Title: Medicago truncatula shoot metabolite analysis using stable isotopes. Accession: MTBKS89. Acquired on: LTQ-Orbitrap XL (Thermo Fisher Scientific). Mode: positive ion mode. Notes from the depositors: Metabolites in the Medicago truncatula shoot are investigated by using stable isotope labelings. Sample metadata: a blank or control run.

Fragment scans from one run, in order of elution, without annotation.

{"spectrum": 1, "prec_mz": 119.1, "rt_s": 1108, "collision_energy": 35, "ms2": [[118.9, 9], [116.3, 8], [115.6, 7], [110.2, 24], [109.5, 5], [108.2, 11], [107.4, 57], [101.0, 6], [98.4, 100], [97.1, 5], [91.0, 29], [88.1, 5], [69.1, 14], [60.0, 27]]}

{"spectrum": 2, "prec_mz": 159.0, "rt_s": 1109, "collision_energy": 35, "ms2": [[147.5, 4], [141.1, 4], [138.0, 6], [131.1, 3], [129.0, 10], [117.9, 13], [117.0, 10], [115.0, 20], [113.0, 5], [107.0, 6], [101.0, 2], [96.9, 100], [91.0, 21], [77.0, 6]]}

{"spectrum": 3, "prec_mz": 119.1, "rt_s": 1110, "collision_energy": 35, "ms2": [[119.0, 25], [116.0, 6], [110.0, 42], [107.3, 90], [105.5, 4], [100.9, 11], [99.2, 14], [98.5, 100], [97.8, 16], [96.4, 4], [91.1, 28], [88.1, 6], [69.0, 27], [60.0, 32]]}

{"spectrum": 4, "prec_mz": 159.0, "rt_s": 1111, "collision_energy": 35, "ms2": [[147.1, 7], [141.2, 4], [138.2, 8], [131.1, 4], [128.9, 8], [117.9, 14], [116.9, 11], [115.0, 20], [114.1, 3], [112.8, 5], [107.0, 8], [96.9, 100], [90.9, 22], [77.0, 5]]}

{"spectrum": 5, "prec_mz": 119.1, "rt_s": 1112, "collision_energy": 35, "ms2": [[119.0, 19], [116.3, 7], [110.1, 24], [109.4, 11], [107.4, 61], [105.6, 6], [101.1, 5], [99.1, 6], [98.4, 100], [91.0, 29], [90.4, 10], [75.1, 4], [69.0, 13], [59.9, 27]]}

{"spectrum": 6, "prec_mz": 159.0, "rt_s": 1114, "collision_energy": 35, "ms2": [[146.8, 4], [141.1, 4], [138.2, 6], [131.1, 4], [128.9, 9], [118.0, 15], [117.1, 11], [115.0, 19], [114.1, 4], [113.0, 5], [107.0, 6], [97.0, 100], [90.9, 20], [77.0, 4]]}

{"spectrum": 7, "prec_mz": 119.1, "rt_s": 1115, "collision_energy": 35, "ms2": [[118.9, 15], [116.8, 7], [115.9, 12], [109.9, 35], [108.1, 8], [107.3, 71], [98.6, 100], [97.7, 18], [96.0, 8], [91.1, 30], [87.5, 5], [75.0, 7], [69.0, 10], [60.0, 20]]}

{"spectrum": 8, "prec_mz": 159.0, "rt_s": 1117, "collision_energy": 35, "ms2": [[146.9, 7], [141.2, 3], [138.1, 7], [129.0, 8], [118.0, 17], [117.0, 11], [115.0, 20], [114.1, 5], [113.0, 6], [108.0, 4], [107.0, 7], [96.9, 100], [91.0, 16], [77.0, 4]]}

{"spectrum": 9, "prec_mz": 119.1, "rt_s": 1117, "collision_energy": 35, "ms2": [[118.9, 26], [116.4, 10], [115.7, 5], [109.9, 45], [108.1, 5], [107.4, 66], [98.4, 100], [91.0, 34], [88.2, 7], [77.0, 7], [74.9, 5], [73.1, 5], [69.1, 13], [59.9, 27]]}

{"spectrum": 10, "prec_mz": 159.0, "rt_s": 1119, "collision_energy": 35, "ms2": [[146.7, 5], [141.0, 5], [138.1, 8], [131.0, 6], [129.0, 10], [117.9, 17], [116.9, 10], [115.0, 20], [113.0, 4], [107.0, 6], [96.9, 100], [90.9, 19], [81.1, 3], [77.0, 5]]}

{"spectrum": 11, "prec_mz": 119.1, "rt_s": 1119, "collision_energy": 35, "ms2": [[118.8, 7], [116.6, 11], [109.9, 51], [108.0, 4], [107.3, 93], [101.8, 7], [101.0, 8], [99.3, 6], [98.5, 100], [97.8, 24], [91.1, 39], [90.4, 5], [69.0, 16], [60.0, 31]]}

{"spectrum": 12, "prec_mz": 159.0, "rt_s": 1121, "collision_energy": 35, "ms2": [[146.9, 5], [140.9, 4], [138.3, 7], [131.1, 5], [129.0, 10], [117.9, 16], [116.9, 10], [115.1, 21], [114.0, 3], [113.0, 5], [107.0, 6], [96.9, 100], [91.0, 18], [77.0, 5]]}

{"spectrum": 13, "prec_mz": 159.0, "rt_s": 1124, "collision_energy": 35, "ms2": [[147.3, 6], [146.5, 4], [141.1, 4], [131.2, 4], [129.0, 11], [118.0, 19], [116.9, 9], [115.0, 24], [113.0, 6], [106.9, 9], [97.0, 100], [90.9, 21], [81.2, 3], [77.0, 6]]}

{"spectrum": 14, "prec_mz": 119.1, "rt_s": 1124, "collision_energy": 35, "ms2": [[119.0, 18], [117.0, 4], [115.9, 6], [110.1, 48], [109.1, 3], [108.1, 5], [107.4, 54], [101.0, 10], [100.3, 3], [98.5, 100], [91.0, 23], [88.0, 4], [69.0, 22], [60.0, 26]]}

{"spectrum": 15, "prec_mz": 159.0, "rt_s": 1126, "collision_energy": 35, "ms2": [[147.1, 8], [141.1, 5], [131.1, 4], [129.0, 10], [118.0, 14], [116.9, 12], [115.0, 18], [114.3, 6], [112.9, 6], [106.9, 6], [101.0, 3], [96.9, 100], [91.0, 23], [77.0, 6]]}

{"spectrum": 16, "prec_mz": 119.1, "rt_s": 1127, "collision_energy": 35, "ms2": [[118.8, 17], [116.9, 5], [116.2, 7], [110.0, 32], [107.5, 62], [106.8, 31], [101.0, 20], [99.5, 6], [98.6, 100], [97.9, 16], [96.1, 7], [91.0, 34], [69.0, 26], [60.0, 34]]}

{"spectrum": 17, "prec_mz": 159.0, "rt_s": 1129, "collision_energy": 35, "ms2": [[147.1, 6], [141.0, 3], [138.7, 4], [137.9, 5], [129.0, 10], [118.0, 14], [117.0, 11], [115.0, 18], [114.2, 6], [112.9, 7], [107.1, 7], [96.9, 100], [91.0, 19], [77.0, 6]]}

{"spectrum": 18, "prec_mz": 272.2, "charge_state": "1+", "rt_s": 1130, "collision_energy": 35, "ms2": [[254.2, 1], [231.2, 4], [230.4, 2], [227.2, 100]]}

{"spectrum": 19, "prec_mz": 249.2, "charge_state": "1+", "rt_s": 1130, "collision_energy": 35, "ms2": [[249.5, 14], [235.2, 27], [234.1, 40], [232.2, 23], [231.1, 100], [221.3, 17], [220.5, 37], [208.1, 17], [207.1, 29], [203.1, 41], [193.0, 28], [189.1, 30], [173.0, 92], [115.0, 24]]}

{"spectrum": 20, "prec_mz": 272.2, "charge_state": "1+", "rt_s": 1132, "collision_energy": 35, "ms2": [[231.1, 2], [227.3, 100]]}

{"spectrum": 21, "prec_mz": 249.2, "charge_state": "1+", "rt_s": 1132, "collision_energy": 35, "ms2": [[249.2, 56], [237.4, 26], [235.2, 19], [234.2, 59], [231.2, 100], [221.2, 30], [220.3, 20], [208.1, 27], [207.1, 23], [205.0, 20], [173.0, 92], [169.0, 16], [161.2, 16], [115.1, 28]]}

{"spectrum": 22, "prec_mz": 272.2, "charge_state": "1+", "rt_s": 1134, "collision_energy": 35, "ms2": [[231.2, 1], [227.2, 100]]}

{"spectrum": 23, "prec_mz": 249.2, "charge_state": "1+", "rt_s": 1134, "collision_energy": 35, "ms2": [[249.1, 25], [237.9, 13], [235.3, 29], [234.2, 47], [231.1, 100], [221.1, 18], [208.1, 15], [206.9, 29], [203.6, 12], [202.9, 20], [189.3, 15], [173.2, 52], [124.3, 20], [115.0, 15]]}

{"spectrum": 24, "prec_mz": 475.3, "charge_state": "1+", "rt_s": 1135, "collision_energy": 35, "ms2": [[249.2, 100]]}

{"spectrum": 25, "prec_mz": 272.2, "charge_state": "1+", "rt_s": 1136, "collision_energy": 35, "ms2": [[231.2, 2], [227.3, 100]]}

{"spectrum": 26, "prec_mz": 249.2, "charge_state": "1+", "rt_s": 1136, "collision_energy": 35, "ms2": [[249.4, 45], [235.3, 20], [234.3, 55], [231.2, 100], [225.9, 17], [221.1, 20], [203.0, 33], [193.3, 13], [175.1, 10], [173.1, 64], [166.7, 13], [149.1, 9], [135.3, 8], [115.0, 20]]}

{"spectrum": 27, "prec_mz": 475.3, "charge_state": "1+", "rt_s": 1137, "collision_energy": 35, "ms2": [[334.7, 2], [317.4, 2], [249.3, 100]]}

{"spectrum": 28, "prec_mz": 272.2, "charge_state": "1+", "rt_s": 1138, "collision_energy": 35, "ms2": [[254.2, 1], [231.2, 3], [230.3, 3], [227.2, 100]]}

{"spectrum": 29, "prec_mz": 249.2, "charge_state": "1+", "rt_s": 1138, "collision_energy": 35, "ms2": [[249.2, 35], [235.2, 40], [234.2, 58], [232.1, 21], [231.2, 100], [221.2, 38], [220.3, 19], [207.3, 30], [206.3, 11], [203.1, 47], [193.2, 28], [173.1, 82], [169.0, 17], [115.0, 35]]}

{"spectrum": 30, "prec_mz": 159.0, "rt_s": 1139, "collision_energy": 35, "ms2": [[146.9, 4], [141.1, 5], [137.9, 7], [131.0, 4], [129.0, 10], [117.9, 15], [117.0, 12], [115.0, 20], [114.1, 4], [113.0, 6], [107.0, 7], [96.9, 100], [90.9, 23], [77.0, 5]]}

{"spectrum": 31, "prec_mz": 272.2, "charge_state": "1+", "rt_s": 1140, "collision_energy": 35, "ms2": [[272.2, 2], [257.2, 1], [255.2, 4], [254.1, 5], [248.7, 1], [231.1, 11], [230.4, 8], [227.3, 100], [214.3, 2], [174.2, 1], [107.9, 2]]}

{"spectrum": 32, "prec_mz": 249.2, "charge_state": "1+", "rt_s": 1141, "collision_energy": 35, "ms2": [[249.2, 11], [235.2, 45], [234.2, 38], [232.2, 13], [231.1, 100], [221.2, 32], [213.3, 10], [207.9, 19], [207.2, 25], [203.1, 32], [191.1, 13], [173.2, 67], [114.9, 14], [86.1, 12]]}

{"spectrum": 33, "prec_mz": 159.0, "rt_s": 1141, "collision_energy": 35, "ms2": [[146.8, 5], [141.1, 6], [138.1, 7], [131.0, 6], [128.9, 12], [118.0, 17], [116.9, 11], [115.0, 20], [114.1, 4], [113.0, 7], [107.0, 6], [96.9, 100], [91.0, 23], [76.9, 5]]}

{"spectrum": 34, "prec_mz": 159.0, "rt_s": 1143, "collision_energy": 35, "ms2": [[147.2, 8], [141.0, 4], [138.0, 3], [131.0, 3], [128.9, 8], [117.9, 16], [117.0, 10], [115.0, 21], [112.9, 4], [108.0, 3], [107.0, 7], [96.9, 100], [91.0, 19], [76.9, 4]]}

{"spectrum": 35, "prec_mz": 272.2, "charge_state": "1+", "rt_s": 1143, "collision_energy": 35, "ms2": [[272.2, 6], [257.2, 6], [255.1, 16], [254.1, 9], [249.0, 6], [245.2, 3], [244.3, 5], [243.1, 5], [231.1, 53], [230.2, 12], [227.3, 100], [214.2, 8], [174.3, 5], [108.0, 7]]}

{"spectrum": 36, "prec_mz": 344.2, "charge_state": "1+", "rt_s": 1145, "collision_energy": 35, "ms2": [[328.3, 4], [327.2, 100], [325.2, 1]]}

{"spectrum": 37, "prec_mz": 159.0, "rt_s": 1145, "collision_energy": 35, "ms2": [[147.1, 8], [141.0, 5], [138.7, 3], [137.9, 5], [129.0, 9], [118.0, 15], [116.9, 9], [115.0, 19], [112.9, 4], [107.0, 6], [101.0, 3], [97.0, 100], [91.0, 20], [76.9, 6]]}

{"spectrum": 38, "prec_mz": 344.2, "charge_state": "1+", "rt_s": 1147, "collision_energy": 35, "ms2": [[328.4, 4], [327.2, 100], [325.2, 1]]}

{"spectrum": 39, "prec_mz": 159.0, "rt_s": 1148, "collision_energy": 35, "ms2": [[146.8, 5], [141.0, 5], [138.2, 8], [128.9, 9], [117.9, 15], [117.0, 11], [115.0, 17], [114.1, 3], [113.0, 5], [108.0, 3], [106.9, 7], [96.9, 100], [90.9, 19], [77.0, 5]]}

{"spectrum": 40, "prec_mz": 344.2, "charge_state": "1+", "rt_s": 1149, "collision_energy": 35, "ms2": [[328.4, 5], [327.2, 100], [325.3, 3]]}

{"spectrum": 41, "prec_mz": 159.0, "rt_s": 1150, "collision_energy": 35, "ms2": [[147.0, 9], [141.1, 5], [137.9, 5], [131.2, 4], [128.9, 8], [117.9, 16], [116.9, 9], [115.0, 17], [114.2, 5], [113.0, 7], [107.0, 6], [97.0, 100], [90.9, 21], [77.0, 6]]}

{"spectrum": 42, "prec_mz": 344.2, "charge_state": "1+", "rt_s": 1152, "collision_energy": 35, "ms2": [[327.2, 100], [315.6, 1], [303.2, 1], [215.0, 2]]}

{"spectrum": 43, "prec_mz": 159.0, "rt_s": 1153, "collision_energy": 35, "ms2": [[147.2, 6], [141.0, 4], [138.1, 6], [131.1, 5], [129.1, 8], [117.9, 14], [117.0, 9], [115.0, 19], [114.1, 3], [112.9, 5], [106.9, 6], [97.0, 100], [90.9, 19], [77.0, 5]]}

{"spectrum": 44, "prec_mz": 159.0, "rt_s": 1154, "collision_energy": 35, "ms2": [[146.8, 4], [141.2, 4], [137.9, 5], [131.0, 5], [128.9, 10], [118.0, 13], [117.0, 11], [114.9, 18], [114.1, 4], [113.0, 5], [107.0, 6], [96.9, 100], [91.0, 19], [76.9, 5]]}

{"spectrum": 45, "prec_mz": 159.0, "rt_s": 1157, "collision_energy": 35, "ms2": [[147.3, 7], [141.1, 5], [138.2, 8], [131.0, 5], [128.9, 8], [118.0, 16], [117.0, 13], [115.1, 22], [113.0, 6], [107.0, 6], [100.9, 3], [97.0, 100], [91.0, 16], [77.0, 6]]}

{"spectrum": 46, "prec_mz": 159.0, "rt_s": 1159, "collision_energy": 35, "ms2": [[149.8, 3], [146.8, 3], [141.0, 3], [138.3, 7], [131.0, 4], [129.0, 10], [118.0, 16], [116.9, 8], [115.0, 20], [112.9, 6], [107.0, 6], [97.0, 100], [90.9, 15], [77.0, 5]]}

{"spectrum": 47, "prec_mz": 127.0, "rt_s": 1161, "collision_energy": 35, "ms2": [[115.2, 1], [114.2, 2], [109.2, 3], [106.6, 1], [105.6, 4], [85.9, 2], [84.9, 100]]}

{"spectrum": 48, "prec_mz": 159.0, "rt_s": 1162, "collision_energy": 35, "ms2": [[146.9, 5], [141.1, 3], [137.9, 4], [131.1, 5], [129.0, 10], [118.0, 15], [117.0, 11], [114.8, 22], [112.9, 6], [107.0, 7], [101.0, 4], [96.9, 100], [91.0, 17], [76.9, 5]]}

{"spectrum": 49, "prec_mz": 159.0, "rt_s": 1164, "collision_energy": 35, "ms2": [[147.3, 4], [146.3, 5], [141.0, 4], [138.3, 4], [137.5, 5], [128.9, 3], [118.0, 5], [116.9, 100], [116.0, 4], [115.0, 5], [114.1, 4], [107.0, 57], [96.9, 30], [91.0, 8]]}

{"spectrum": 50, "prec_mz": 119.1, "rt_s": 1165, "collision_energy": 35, "ms2": [[118.9, 19], [116.1, 9], [109.9, 59], [108.0, 19], [107.2, 70], [104.7, 5], [101.0, 9], [99.5, 12], [98.4, 100], [96.5, 5], [90.9, 23], [78.1, 4], [69.1, 28], [60.0, 30]]}

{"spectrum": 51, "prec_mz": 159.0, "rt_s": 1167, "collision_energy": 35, "ms2": [[146.9, 4], [141.2, 3], [138.0, 4], [131.1, 4], [129.0, 9], [117.9, 17], [117.0, 10], [114.9, 18], [114.3, 5], [113.0, 4], [107.0, 6], [96.9, 100], [91.0, 19], [77.0, 5]]}

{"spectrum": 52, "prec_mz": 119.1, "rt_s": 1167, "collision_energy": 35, "ms2": [[119.0, 12], [117.1, 3], [116.3, 10], [113.3, 3], [110.0, 26], [108.1, 8], [107.3, 69], [99.2, 11], [98.4, 100], [96.9, 4], [90.9, 22], [88.2, 6], [69.1, 16], [60.0, 21]]}

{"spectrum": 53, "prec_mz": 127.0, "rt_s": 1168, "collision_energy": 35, "ms2": [[114.5, 2], [109.1, 1], [105.7, 2], [85.0, 100]]}

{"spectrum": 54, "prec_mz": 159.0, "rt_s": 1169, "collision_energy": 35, "ms2": [[146.8, 4], [141.0, 6], [138.6, 3], [129.1, 9], [118.0, 15], [116.9, 10], [114.9, 17], [114.3, 4], [112.9, 3], [107.0, 7], [96.9, 100], [91.0, 18], [76.9, 5], [72.0, 3]]}

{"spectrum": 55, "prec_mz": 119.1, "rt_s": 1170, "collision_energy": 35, "ms2": [[119.0, 24], [116.1, 19], [114.3, 6], [109.9, 46], [108.0, 13], [107.3, 68], [105.3, 6], [99.2, 8], [98.4, 100], [97.2, 5], [96.3, 7], [90.8, 37], [69.0, 21], [60.0, 27]]}

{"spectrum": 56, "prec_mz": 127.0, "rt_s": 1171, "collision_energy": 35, "ms2": [[115.7, 2], [114.6, 2], [109.0, 2], [106.7, 1], [105.6, 3], [86.9, 1], [85.9, 2], [84.9, 100]]}

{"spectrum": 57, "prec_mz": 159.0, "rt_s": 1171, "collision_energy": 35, "ms2": [[147.0, 6], [141.0, 5], [138.2, 9], [131.1, 5], [129.0, 9], [117.9, 13], [117.0, 11], [115.0, 23], [114.1, 4], [112.9, 6], [107.0, 8], [96.9, 100], [90.9, 19], [77.0, 7]]}

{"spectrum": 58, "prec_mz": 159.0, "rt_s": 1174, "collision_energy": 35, "ms2": [[141.1, 4], [137.9, 5], [130.8, 4], [129.0, 10], [118.0, 16], [116.9, 11], [115.0, 18], [114.1, 3], [113.0, 5], [107.0, 7], [100.8, 3], [96.9, 100], [91.0, 18], [77.0, 7]]}

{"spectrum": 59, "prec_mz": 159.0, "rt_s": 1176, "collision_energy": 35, "ms2": [[147.5, 4], [141.0, 5], [138.0, 4], [131.1, 4], [128.9, 9], [117.9, 15], [116.9, 12], [115.1, 20], [114.2, 5], [112.9, 5], [107.0, 7], [96.9, 100], [91.0, 20], [77.0, 6]]}

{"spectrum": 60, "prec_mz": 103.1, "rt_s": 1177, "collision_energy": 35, "ms2": [[99.6, 4], [91.6, 1], [90.8, 59], [82.5, 3], [81.8, 100], [59.9, 73]]}

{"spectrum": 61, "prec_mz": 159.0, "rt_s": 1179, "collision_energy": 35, "ms2": [[147.2, 7], [141.1, 4], [138.0, 4], [131.1, 4], [128.9, 8], [118.0, 12], [116.9, 10], [115.0, 17], [113.1, 5], [107.0, 5], [101.0, 4], [96.9, 100], [90.9, 15], [77.0, 6]]}

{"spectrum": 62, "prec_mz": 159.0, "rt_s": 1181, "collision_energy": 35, "ms2": [[147.1, 7], [141.1, 4], [138.2, 7], [131.0, 4], [129.0, 11], [118.0, 13], [117.0, 9], [115.0, 20], [112.9, 6], [108.0, 3], [107.0, 8], [96.9, 100], [91.0, 19], [77.0, 7]]}

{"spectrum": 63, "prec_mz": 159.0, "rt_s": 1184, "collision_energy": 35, "ms2": [[147.2, 6], [141.0, 5], [138.1, 8], [131.0, 5], [129.1, 10], [118.0, 16], [117.0, 9], [115.0, 16], [114.3, 5], [113.1, 4], [107.0, 8], [96.9, 100], [90.9, 20], [76.9, 6]]}

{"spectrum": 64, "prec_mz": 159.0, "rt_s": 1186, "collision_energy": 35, "ms2": [[146.8, 5], [141.0, 5], [138.0, 6], [131.1, 4], [129.0, 12], [118.0, 17], [116.9, 11], [114.9, 21], [114.2, 5], [112.9, 6], [107.0, 6], [96.9, 100], [91.0, 18], [77.0, 6]]}

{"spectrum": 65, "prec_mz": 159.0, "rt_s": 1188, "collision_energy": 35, "ms2": [[147.1, 9], [141.1, 4], [138.2, 6], [131.1, 3], [129.0, 8], [117.9, 15], [117.0, 10], [114.9, 19], [114.3, 7], [113.0, 6], [107.0, 8], [96.9, 100], [91.0, 18], [77.0, 6]]}

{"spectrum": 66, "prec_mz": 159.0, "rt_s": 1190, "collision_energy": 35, "ms2": [[147.5, 5], [146.8, 5], [141.0, 5], [137.9, 6], [128.9, 10], [117.9, 14], [117.0, 9], [115.0, 18], [114.0, 6], [112.9, 5], [107.0, 8], [97.0, 100], [91.0, 17], [77.0, 7]]}

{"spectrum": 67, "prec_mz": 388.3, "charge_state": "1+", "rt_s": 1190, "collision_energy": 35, "ms2": [[371.3, 100]]}

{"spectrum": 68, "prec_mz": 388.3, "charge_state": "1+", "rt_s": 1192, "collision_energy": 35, "ms2": [[372.4, 8], [371.3, 100]]}

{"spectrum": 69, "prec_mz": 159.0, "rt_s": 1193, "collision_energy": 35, "ms2": [[146.9, 6], [141.0, 5], [138.2, 9], [130.9, 5], [129.0, 11], [117.9, 16], [117.0, 11], [115.0, 23], [114.0, 3], [112.9, 6], [107.0, 7], [96.9, 100], [90.9, 21], [77.0, 7]]}

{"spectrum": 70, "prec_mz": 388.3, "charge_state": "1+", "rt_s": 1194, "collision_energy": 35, "ms2": [[372.2, 9], [371.2, 100], [369.5, 2], [347.1, 1]]}

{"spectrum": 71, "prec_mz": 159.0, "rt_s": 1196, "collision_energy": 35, "ms2": [[146.8, 3], [141.2, 4], [131.0, 3], [129.0, 10], [118.0, 15], [117.0, 12], [115.0, 20], [114.1, 4], [113.0, 6], [108.0, 3], [107.0, 7], [97.0, 100], [91.0, 15], [77.0, 8]]}

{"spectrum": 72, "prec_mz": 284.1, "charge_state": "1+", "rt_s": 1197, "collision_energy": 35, "ms2": [[269.3, 3], [267.1, 6], [266.2, 28], [256.2, 2], [255.2, 3], [242.2, 2], [241.2, 3], [212.2, 100], [195.1, 11], [148.2, 65], [135.2, 3], [134.2, 2], [119.1, 2], [94.1, 2]]}

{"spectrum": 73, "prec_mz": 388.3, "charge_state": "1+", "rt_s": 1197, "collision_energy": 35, "ms2": [[371.3, 100], [346.7, 3], [342.4, 1], [303.0, 1], [221.2, 2]]}

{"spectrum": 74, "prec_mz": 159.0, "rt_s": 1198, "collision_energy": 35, "ms2": [[146.9, 3], [141.0, 4], [138.0, 5], [131.1, 5], [129.0, 8], [118.0, 15], [117.0, 10], [115.0, 20], [114.1, 3], [113.0, 4], [107.0, 6], [97.0, 100], [91.0, 17], [76.9, 9]]}

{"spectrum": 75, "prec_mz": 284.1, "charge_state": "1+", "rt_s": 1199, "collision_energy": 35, "ms2": [[284.2, 1], [269.2, 3], [267.2, 6], [266.1, 21], [255.3, 3], [242.2, 2], [241.3, 2], [212.2, 100], [195.1, 8], [148.0, 59], [135.1, 2], [134.1, 1], [119.1, 2], [94.0, 2]]}

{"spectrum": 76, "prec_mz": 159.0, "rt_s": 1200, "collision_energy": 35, "ms2": [[146.9, 5], [141.1, 5], [138.3, 7], [131.1, 5], [129.0, 9], [117.9, 14], [117.1, 13], [115.0, 19], [114.0, 4], [112.9, 7], [106.9, 7], [96.9, 100], [90.9, 16], [77.0, 6]]}

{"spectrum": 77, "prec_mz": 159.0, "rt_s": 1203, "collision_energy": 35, "ms2": [[146.9, 7], [141.1, 6], [138.3, 6], [131.1, 4], [128.9, 8], [117.9, 13], [117.1, 11], [115.0, 19], [114.0, 3], [113.0, 4], [107.0, 7], [96.9, 100], [91.0, 17], [76.9, 6]]}

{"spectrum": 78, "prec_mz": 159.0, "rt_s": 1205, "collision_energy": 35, "ms2": [[147.0, 6], [141.0, 5], [138.2, 9], [131.0, 5], [128.9, 8], [118.0, 14], [117.0, 10], [115.0, 19], [113.0, 5], [107.0, 7], [96.9, 100], [90.9, 18], [81.2, 4], [77.0, 8]]}

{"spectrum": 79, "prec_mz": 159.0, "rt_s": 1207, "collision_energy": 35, "ms2": [[146.9, 4], [141.0, 4], [138.2, 8], [131.0, 5], [129.0, 10], [118.0, 17], [117.0, 13], [115.0, 19], [114.1, 4], [113.0, 6], [107.0, 7], [96.9, 100], [91.0, 19], [76.9, 9]]}

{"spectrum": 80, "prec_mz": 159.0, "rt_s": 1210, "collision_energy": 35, "ms2": [[147.1, 5], [141.0, 5], [138.3, 8], [131.1, 5], [128.9, 9], [117.9, 12], [117.0, 10], [115.0, 16], [112.9, 4], [107.0, 7], [101.0, 4], [96.9, 100], [91.0, 17], [77.0, 8]]}

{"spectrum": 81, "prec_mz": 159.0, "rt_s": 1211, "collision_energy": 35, "ms2": [[149.7, 4], [141.0, 4], [138.3, 7], [129.0, 10], [117.9, 12], [117.0, 11], [115.0, 18], [114.3, 4], [112.9, 4], [107.0, 6], [96.9, 100], [91.0, 16], [81.0, 4], [77.0, 5]]}

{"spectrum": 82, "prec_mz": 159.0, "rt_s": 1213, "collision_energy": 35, "ms2": [[147.6, 3], [146.4, 8], [141.0, 4], [138.3, 5], [137.4, 6], [128.9, 3], [117.9, 5], [116.9, 100], [115.0, 7], [114.1, 3], [107.0, 50], [96.9, 31], [91.0, 6], [77.0, 3]]}

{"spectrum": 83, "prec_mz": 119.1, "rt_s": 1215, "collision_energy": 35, "ms2": [[119.1, 17], [116.8, 5], [114.7, 6], [110.8, 4], [110.0, 71], [108.2, 15], [107.3, 94], [99.0, 13], [98.4, 100], [96.4, 10], [90.9, 29], [88.0, 5], [69.0, 16], [60.0, 35]]}

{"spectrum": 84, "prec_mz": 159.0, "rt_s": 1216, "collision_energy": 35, "ms2": [[146.3, 4], [141.1, 5], [138.6, 3], [137.6, 9], [128.9, 4], [117.9, 6], [117.0, 100], [116.0, 4], [114.9, 6], [114.0, 2], [107.1, 55], [96.9, 32], [90.9, 7], [77.0, 3]]}

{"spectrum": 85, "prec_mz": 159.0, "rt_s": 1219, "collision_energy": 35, "ms2": [[149.7, 6], [146.8, 4], [141.1, 5], [138.2, 7], [131.1, 5], [128.9, 11], [118.0, 15], [117.0, 10], [114.9, 19], [113.0, 5], [107.0, 6], [96.9, 100], [90.9, 15], [77.0, 8]]}

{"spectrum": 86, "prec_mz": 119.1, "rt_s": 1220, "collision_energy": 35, "ms2": [[119.0, 24], [116.3, 11], [110.0, 77], [108.0, 11], [107.3, 48], [105.9, 5], [104.4, 5], [99.4, 8], [98.4, 100], [90.9, 29], [87.0, 5], [75.2, 5], [69.0, 33], [59.9, 26]]}

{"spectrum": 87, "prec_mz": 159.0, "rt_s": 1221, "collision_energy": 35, "ms2": [[147.2, 4], [146.3, 6], [141.0, 4], [137.4, 5], [129.0, 4], [117.9, 5], [116.9, 100], [116.0, 4], [115.0, 6], [114.0, 3], [106.9, 54], [96.9, 33], [91.0, 7], [77.0, 3]]}

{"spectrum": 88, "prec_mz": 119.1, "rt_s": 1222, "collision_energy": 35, "ms2": [[118.9, 17], [117.1, 2], [116.2, 8], [110.7, 7], [110.0, 28], [108.2, 7], [107.2, 59], [101.1, 4], [99.4, 5], [98.4, 100], [91.1, 23], [78.0, 3], [69.1, 14], [60.0, 26]]}

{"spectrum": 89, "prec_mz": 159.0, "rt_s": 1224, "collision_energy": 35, "ms2": [[141.0, 6], [138.2, 7], [131.1, 5], [129.0, 10], [118.0, 15], [117.0, 9], [115.0, 19], [114.2, 5], [113.0, 6], [107.0, 8], [97.0, 100], [91.0, 23], [81.1, 4], [76.9, 10]]}

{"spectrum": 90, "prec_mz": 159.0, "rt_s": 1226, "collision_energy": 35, "ms2": [[146.9, 6], [141.1, 4], [138.2, 8], [130.9, 7], [129.0, 10], [118.0, 14], [117.1, 11], [114.9, 21], [114.0, 4], [113.0, 7], [106.9, 7], [96.9, 100], [91.0, 16], [76.9, 7]]}

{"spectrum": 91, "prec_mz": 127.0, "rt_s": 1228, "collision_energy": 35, "ms2": [[114.3, 1], [109.0, 2], [105.6, 3], [86.0, 1], [84.9, 100]]}
